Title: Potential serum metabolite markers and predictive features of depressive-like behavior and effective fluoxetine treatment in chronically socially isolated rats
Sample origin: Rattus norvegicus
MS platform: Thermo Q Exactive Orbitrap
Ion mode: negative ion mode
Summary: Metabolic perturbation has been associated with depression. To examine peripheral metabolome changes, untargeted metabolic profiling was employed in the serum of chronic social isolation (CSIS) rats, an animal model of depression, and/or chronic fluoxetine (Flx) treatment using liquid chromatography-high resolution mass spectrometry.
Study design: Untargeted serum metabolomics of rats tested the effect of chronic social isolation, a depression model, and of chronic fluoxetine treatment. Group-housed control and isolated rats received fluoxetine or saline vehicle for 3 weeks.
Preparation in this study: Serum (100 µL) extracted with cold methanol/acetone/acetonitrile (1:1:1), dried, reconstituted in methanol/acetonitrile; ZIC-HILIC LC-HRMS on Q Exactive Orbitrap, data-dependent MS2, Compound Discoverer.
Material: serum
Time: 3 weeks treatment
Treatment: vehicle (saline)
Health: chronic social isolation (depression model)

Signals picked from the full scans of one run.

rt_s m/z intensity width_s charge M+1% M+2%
1037 199.071 5.1e4 13 - - -
1037 185.013 3.8e4 33 - - -
1037 104.955 2.9e4 30 - - -
1037 266.984 2.9e4 13 - - -
1037 321.039 1.2e4 13 - - -
1037 229.937 1.0e4 115 - - -
1037 203.005 9.9e3 56 - - -
1037 214.034 9.4e3 43 - - -
1037 153.032 9.0e3 79 - - -
1037 160.023 8.4e3 56 - - -
1037 204.049 7.9e3 59 - - -
1037 189.058 7.5e3 46 - - -
1037 196.921 7.1e3 23 - - -
1041 129.057 5.4e5 158 - - -
1041 201.039 2.8e5 53 - - -
1041 269.088 1.6e5 73 1 14 -
1041 73.971 9.8e4 155 - - -
1041 211.914 3.2e4 181 - - -
1041 186.046 2.6e4 36 - - -
1041 229.953 2.5e4 40 - - -
1041 181.073 1.4e4 59 - - -
1041 154.997 1.2e4 40 - - -
1041 89.050 1.1e4 26 - - -
1041 146.037 8.7e3 26 - - -
1041 164.048 8.6e3 20 - - -
1041 99.927 7.6e3 53 - - -
1044 101.025 4.6e5 53 - - -
1044 146.940 2.9e5 46 - - -
1044 262.989 2.3e4 53 - - -
1044 140.036 2.2e4 102 - - -
1044 232.932 1.8e4 76 - - -
1044 175.006 1.4e4 79 - - -
1044 199.023 1.4e4 30 - - -
1044 220.008 1.2e4 66 - - -
1044 631.304 9.9e3 20 - - -
1044 272.089 8.8e3 73 - - -
1044 177.013 8.2e3 23 - - -
1044 118.017 8.0e3 26 - - -
1044 308.996 7.6e3 86 - - -
1047 243.968 2.1e4 256 - - -
